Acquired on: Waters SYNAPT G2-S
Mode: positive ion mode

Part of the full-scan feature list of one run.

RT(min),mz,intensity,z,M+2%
20.20,332.351,2.8e2,-,-
20.22,242.282,4.5e2,-,-
20.22,725.507,4.0e2,-,-
20.24,288.083,6.3e2,-,-
20.24,294.070,4.3e2,-,-
20.24,687.555,4.1e2,-,-
20.24,277.099,3.8e2,-,-
20.24,725.224,3.5e2,-,-
20.24,500.478,3.2e2,-,-
20.24,224.089,3.0e2,-,-
20.25,706.128,5.7e2,-,-
20.25,710.196,2.9e2,-,-
20.27,393.240,3.0e2,-,-
20.27,199.178,2.9e2,-,-
20.29,170.127,4.4e2,-,-
20.29,346.342,4.2e2,-,-
20.29,803.235,3.6e2,-,-
20.30,837.222,6.3e2,-,-
20.30,577.362,3.0e2,-,-
20.32,266.996,4.4e2,-,-
20.32,658.501,4.2e2,-,-
20.32,523.596,3.5e2,-,-
20.34,522.589,5.9e2,-,-
20.34,361.068,3.4e2,-,-
20.34,277.103,3.4e2,-,-
20.34,373.179,3.1e2,-,-
20.34,615.170,3.0e2,-,-
20.36,294.168,4.0e2,-,-
20.37,408.357,4.1e2,-,-
20.37,332.301,2.8e2,-,-
20.39,283.086,4.4e2,-,-
20.39,526.423,3.2e2,-,-
20.39,377.091,2.9e2,-,-
20.39,529.509,2.8e2,-,-
20.39,124.962,2.8e2,-,-
20.41,357.066,4.3e2,-,-
20.41,792.660,4.2e2,1,-
20.41,424.197,3.6e2,-,-
20.41,764.627,3.2e2,-,-
20.41,280.114,2.9e2,-,-
20.41,100.955,2.8e2,-,-
20.42,504.101,4.4e2,-,-
20.42,544.163,3.1e2,-,-
20.42,503.325,2.8e2,-,-
20.45,407.185,4.8e2,-,-
20.45,275.097,4.6e2,-,-
20.45,278.098,4.3e2,-,-
20.45,346.123,3.2e2,-,-
20.45,330.092,3.1e2,-,-
20.47,278.095,4.2e2,-,-
20.47,631.102,3.5e2,-,-
20.49,489.048,3.9e2,-,-
20.49,209.169,3.4e2,-,-
20.50,129.100,3.3e2,-,-
20.50,346.344,3.2e2,-,-
20.50,348.083,3.1e2,-,-
20.52,336.146,4.2e2,-,-
20.52,284.989,4.0e2,-,-
20.52,710.196,3.1e2,-,-
20.54,708.126,4.5e2,-,-
20.54,360.382,3.6e2,-,-
20.54,453.202,3.1e2,-,-
20.54,783.145,2.8e2,-,-
20.54,363.364,2.8e2,-,-
20.56,614.169,5.9e2,-,-
20.59,542.558,5.5e2,-,-
20.61,403.095,4.7e2,-,-
20.61,284.992,3.5e2,-,-
20.63,721.486,3.4e2,1,-
20.63,659.472,3.1e2,-,-
20.64,763.215,5.2e2,-,-
20.64,708.117,3.9e2,-,-
20.64,618.339,3.0e2,-,-
20.64,283.044,2.7e2,-,-
20.66,343.070,2.7e2,-,-
20.68,512.407,3.8e2,-,-
20.68,277.101,3.3e2,-,-
20.69,529.508,3.1e2,-,-
20.72,360.082,5.2e2,-,-
20.72,519.131,3.5e2,-,-
20.72,287.088,3.4e2,-,-
20.72,346.340,3.1e2,-,-
20.74,692.593,4.2e2,-,-
20.74,539.154,3.6e2,-,-
20.74,440.167,3.4e2,-,-
20.74,377.092,3.1e2,-,-
20.74,376.354,2.9e2,-,-
20.74,310.198,2.8e2,-,-
20.76,488.502,6.2e2,-,-
20.76,422.465,5.4e2,-,-
20.76,280.114,4.1e2,-,-
20.77,275.097,3.8e2,-,-
20.77,533.336,3.5e2,-,-
20.79,294.168,4.0e2,-,-
20.79,615.394,3.0e2,-,-
20.81,615.171,2.9e2,-,-
20.83,488.506,4.2e2,-,-
20.83,709.117,3.6e2,-,-
20.83,556.433,3.0e2,-,-
20.83,286.307,2.8e2,-,-
20.84,707.576,2.9e2,-,-
20.86,361.065,4.3e2,-,-
20.86,489.048,3.3e2,-,-
20.86,139.121,3.3e2,-,-
20.86,600.458,3.0e2,-,-
20.86,374.374,3.0e2,-,-
20.86,621.389,2.9e2,-,-
20.88,409.178,3.1e2,-,-
20.88,667.470,2.8e2,-,-
20.88,345.151,2.8e2,-,-
20.89,417.029,3.1e2,-,-
20.89,707.591,2.9e2,-,-
20.91,803.241,5.0e2,-,-
20.91,330.094,3.6e2,-,-
20.91,633.101,3.0e2,-,-
20.93,741.484,3.0e2,-,-
20.95,312.357,5.1e2,-,-
20.95,327.376,4.9e2,-,-
20.95,221.081,3.8e2,-,-
20.95,266.114,3.2e2,-,-
20.95,282.050,2.9e2,-,-
20.95,361.139,2.8e2,-,-
20.96,135.078,3.9e2,-,-
20.96,681.557,3.5e2,-,-
20.96,214.250,2.8e2,-,-
20.96,361.078,2.7e2,-,-
20.96,192.135,2.7e2,-,-
20.99,283.083,4.3e2,-,-
20.99,430.083,4.0e2,-,-
20.99,415.146,3.5e2,-,-
20.99,132.100,3.2e2,-,-
20.99,725.511,3.2e2,-,-
20.99,523.592,2.8e2,-,-
20.99,152.068,2.8e2,-,-
21.01,278.098,5.8e2,-,-
21.01,803.232,4.7e2,-,-
21.01,488.506,4.2e2,-,-
21.01,172.093,3.7e2,-,-
21.01,351.150,2.7e2,-,-
21.03,782.141,5.6e2,-,-
21.03,306.303,5.0e2,-,-
21.03,351.109,4.1e2,-,-
21.03,429.233,3.8e2,-,-
21.03,163.073,3.5e2,-,-
21.03,191.053,3.3e2,-,-
21.04,332.303,3.8e2,-,-
21.04,639.268,3.5e2,-,-
21.04,333.010,2.9e2,-,-
21.06,356.065,6.3e2,-,-
21.06,275.102,5.9e2,-,-
21.06,502.490,4.7e2,-,-
21.06,688.201,4.0e2,-,-
21.06,707.589,2.9e2,-,-
21.08,403.407,3.4e2,-,-
21.08,665.410,2.8e2,-,-
21.09,363.370,3.2e2,-,-
21.11,247.036,5.9e2,-,-
21.11,614.175,4.8e2,-,-
21.11,180.099,4.1e2,-,-
21.11,570.448,3.1e2,-,-
21.11,344.108,2.9e2,-,-
21.13,489.309,5.4e2,-,-
21.13,357.063,3.9e2,-,-
21.13,352.208,3.3e2,-,-
21.13,374.371,3.2e2,-,-
21.13,417.025,2.9e2,-,-
21.15,632.106,3.9e2,-,-
21.16,404.092,4.1e2,-,-
21.16,346.342,3.7e2,-,-
21.16,373.116,3.4e2,-,-
21.18,651.557,5.0e2,-,-
21.18,814.593,3.8e2,-,-
21.18,165.111,2.8e2,-,-
21.20,266.115,4.1e2,-,-
21.20,361.066,3.3e2,-,-
21.20,505.098,3.3e2,-,-
21.20,708.125,2.8e2,-,-
21.21,489.047,3.0e2,-,-
21.21,838.227,2.8e2,-,-
21.23,763.215,5.3e2,-,-
21.23,283.088,3.6e2,-,-
21.26,294.168,4.7e2,-,-
21.26,802.224,3.2e2,-,-
21.28,303.061,4.9e2,-,-
21.28,336.147,3.7e2,-,-
21.28,725.507,3.5e2,-,-
21.28,277.102,3.4e2,-,-
21.28,321.126,3.4e2,-,-
21.28,353.126,3.1e2,-,-
21.28,430.434,3.0e2,-,-
21.29,836.216,6.0e2,-,-
21.29,423.153,5.8e2,-,-
21.29,681.983,2.8e2,-,-
21.31,266.995,3.8e2,-,-
21.31,614.473,2.9e2,-,-
21.31,268.975,2.9e2,-,-
21.33,346.066,6.5e2,1,-
21.33,403.095,6.5e2,-,-
21.33,512.408,4.3e2,-,-
21.33,726.220,2.9e2,-,-
21.35,689.187,5.4e2,-,-
21.35,418.237,5.2e2,-,-
21.35,332.301,4.0e2,-,-
21.35,275.090,3.6e2,-,-
21.36,503.102,4.8e2,-,-
21.36,544.164,4.0e2,-,-
21.36,393.243,3.8e2,-,-
21.38,209.150,5.3e2,-,-
21.38,284.991,5.0e2,-,-
21.38,692.585,3.9e2,-,-
21.40,155.068,4.1e2,-,-
21.40,727.215,3.3e2,-,-
21.40,708.588,2.8e2,-,-
21.40,261.128,2.8e2,-,-
21.41,474.459,5.3e2,-,-
21.41,615.171,2.8e2,-,-
21.43,783.139,5.5e2,-,-
21.43,637.293,4.0e2,-,-
21.43,311.165,3.2e2,-,-
21.43,277.098,2.9e2,-,-
21.43,224.088,2.9e2,-,-
21.43,344.109,2.8e2,-,-
21.45,283.084,6.0e2,-,-
21.45,253.225,4.4e2,-,-
21.45,334.128,4.2e2,-,-
21.45,361.082,2.8e2,-,-
21.47,305.041,5.5e2,-,-
21.47,423.162,4.9e2,-,-
21.47,178.130,3.7e2,-,-
21.48,139.913,6.5e2,-,-
21.48,837.231,4.7e2,-,-
21.48,357.062,4.0e2,-,-
21.48,375.208,3.0e2,-,-
21.50,639.267,4.0e2,-,-
21.50,377.090,3.9e2,-,-
21.50,667.580,2.9e2,-,-
21.50,417.121,2.7e2,-,-
21.53,473.128,6.4e2,-,-
21.53,408.357,4.0e2,-,-
21.53,283.043,3.1e2,-,-
21.53,445.286,3.0e2,-,-
21.55,407.182,5.1e2,-,-
21.55,403.102,4.9e2,-,-
21.55,416.029,4.4e2,-,-
21.55,280.115,3.6e2,-,-
21.55,751.221,3.4e2,-,-
21.55,783.132,2.9e2,-,-
21.55,210.990,2.7e2,-,-
21.56,814.590,4.5e2,-,-
21.58,837.221,6.5e2,-,-
21.58,792.658,3.7e2,-,-
21.58,310.164,3.5e2,-,-
21.60,782.138,6.3e2,-,-
21.60,266.996,5.4e2,-,-
21.60,321.125,3.6e2,-,-
21.60,682.571,3.6e2,-,-
21.60,332.973,3.3e2,-,-
21.60,178.871,3.2e2,-,-
21.60,489.313,2.9e2,-,-
21.60,324.982,2.8e2,-,-
21.61,422.466,5.7e2,-,-
21.61,707.581,5.4e2,-,-
21.61,207.029,4.2e2,-,-
21.61,591.377,4.0e2,-,-
21.61,529.508,3.8e2,-,-
21.61,409.176,3.7e2,-,-
21.63,631.104,4.6e2,-,-
21.63,763.195,4.5e2,-,-
21.63,332.302,4.4e2,-,-
21.63,278.098,4.1e2,-,-
21.63,332.349,3.5e2,-,-
21.63,132.100,3.0e2,-,-
21.63,453.205,2.7e2,-,-
21.65,531.524,4.4e2,-,-
21.65,637.295,3.9e2,-,-
21.65,360.332,3.5e2,-,-
21.65,539.154,3.5e2,-,-
21.65,547.356,3.3e2,-,-
21.65,310.196,2.9e2,-,-
21.65,367.406,2.8e2,-,-
21.67,376.351,4.8e2,-,-
21.67,208.093,3.7e2,-,-
21.67,221.081,3.3e2,-,-
21.67,637.457,3.2e2,-,-
21.68,277.103,4.3e2,-,-
21.68,363.306,3.1e2,-,-
21.68,261.127,2.8e2,-,-
21.70,494.193,4.3e2,-,-
21.70,542.562,3.6e2,-,-
21.70,159.968,2.9e2,-,-
21.72,294.070,4.2e2,-,-
21.72,361.066,3.3e2,-,-
21.72,659.469,3.3e2,-,-
21.72,523.592,3.1e2,-,-
21.73,185.078,5.0e2,-,-
21.73,332.057,2.9e2,-,-
21.75,258.277,3.9e2,-,-
21.77,725.219,5.3e2,1,-
21.77,336.149,3.5e2,-,-
21.77,346.343,3.1e2,-,-
21.77,372.090,3.0e2,-,-
21.77,387.130,3.0e2,-,-
21.77,387.093,2.8e2,-,-
21.77,152.068,2.8e2,-,-
21.80,346.126,6.2e2,-,-
21.80,725.509,3.1e2,-,-
21.81,313.155,4.7e2,-,-
21.85,224.087,3.7e2,-,-
21.85,195.183,3.0e2,-,-
21.85,571.419,2.9e2,-,-
21.87,416.034,3.1e2,-,-
21.87,139.986,2.9e2,-,-
21.88,376.095,4.6e2,-,-
21.88,401.207,4.4e2,-,-
21.88,310.199,2.9e2,-,-
21.90,539.156,3.1e2,-,-
21.90,664.449,2.9e2,-,-
21.90,191.053,2.9e2,-,-
21.90,403.407,2.9e2,-,-
21.95,577.363,3.2e2,-,-
21.95,221.083,2.9e2,-,-
21.95,333.056,2.8e2,-,-
21.97,689.189,5.1e2,-,-
21.97,764.625,3.7e2,-,-
21.99,232.093,3.2e2,-,-
22.00,837.224,5.7e2,-,-
22.00,277.100,3.5e2,-,-
22.00,429.232,3.2e2,-,-
22.00,302.102,3.1e2,-,-
22.02,363.367,5.7e2,-,-
22.02,368.419,4.0e2,-,-
22.02,615.445,3.2e2,-,-
22.02,275.044,3.1e2,-,-
22.04,266.116,3.4e2,-,-
22.04,637.299,3.2e2,-,-
22.04,621.387,2.8e2,-,-
22.07,663.443,3.4e2,-,-
22.07,528.510,3.3e2,-,-
22.08,111.090,6.5e2,-,-
22.08,403.093,4.1e2,-,-
22.10,502.490,5.3e2,-,-
22.10,529.510,3.2e2,-,-
22.12,304.054,6.3e2,-,-
22.12,503.100,5.8e2,-,-
22.12,404.090,2.9e2,-,-
22.13,614.179,3.7e2,-,-
22.15,531.524,3.3e2,-,-
22.19,637.290,3.6e2,-,-
22.19,539.150,3.4e2,-,-
22.19,725.511,3.0e2,-,-
22.20,488.500,5.9e2,-,-
22.20,209.166,3.3e2,-,-
22.20,376.093,3.2e2,-,-
22.22,639.268,3.5e2,-,-
22.22,152.069,3.3e2,-,-
22.22,651.555,3.0e2,-,-
22.22,637.457,2.9e2,-,-
22.24,132.100,4.2e2,-,-
22.24,346.341,3.2e2,-,-
22.24,357.061,3.2e2,-,-
22.24,416.030,3.2e2,-,-
22.24,430.434,2.8e2,-,-
22.24,710.195,2.8e2,-,-
22.25,503.095,5.0e2,-,-
22.25,288.080,3.3e2,-,-
22.25,168.045,3.3e2,-,-
22.25,533.335,3.2e2,-,-
22.27,689.198,5.1e2,-,-
22.27,310.197,3.4e2,-,-
22.27,330.092,3.4e2,-,-
22.27,526.423,3.1e2,-,-
22.27,373.119,3.1e2,-,-
22.29,217.102,4.7e2,-,-
22.29,615.394,3.2e2,-,-
22.31,530.527,4.4e2,-,-
22.33,488.504,4.7e2,-,-
22.33,342.013,3.7e2,-,-
22.33,571.586,3.1e2,-,-
22.35,332.303,4.3e2,-,-
22.35,446.130,3.9e2,-,-
22.35,400.979,3.2e2,-,-
22.35,409.177,3.0e2,-,-
22.37,539.157,4.0e2,-,-
22.37,403.406,3.8e2,-,-
22.37,377.091,3.6e2,-,-
22.37,357.065,3.5e2,-,-
22.37,318.072,3.3e2,-,-
22.37,803.242,3.3e2,-,-
22.37,209.171,2.9e2,-,-
22.37,577.365,2.9e2,-,-
22.39,407.183,5.4e2,-,-
22.39,418.237,4.7e2,-,-
22.39,692.592,4.5e2,-,-
22.39,280.114,3.9e2,-,-
22.39,266.116,3.3e2,-,-
22.39,633.106,2.8e2,-,-
22.40,283.083,4.7e2,-,-
22.42,180.099,4.9e2,-,-
22.42,721.490,3.2e2,-,-
22.44,346.067,6.3e2,-,-
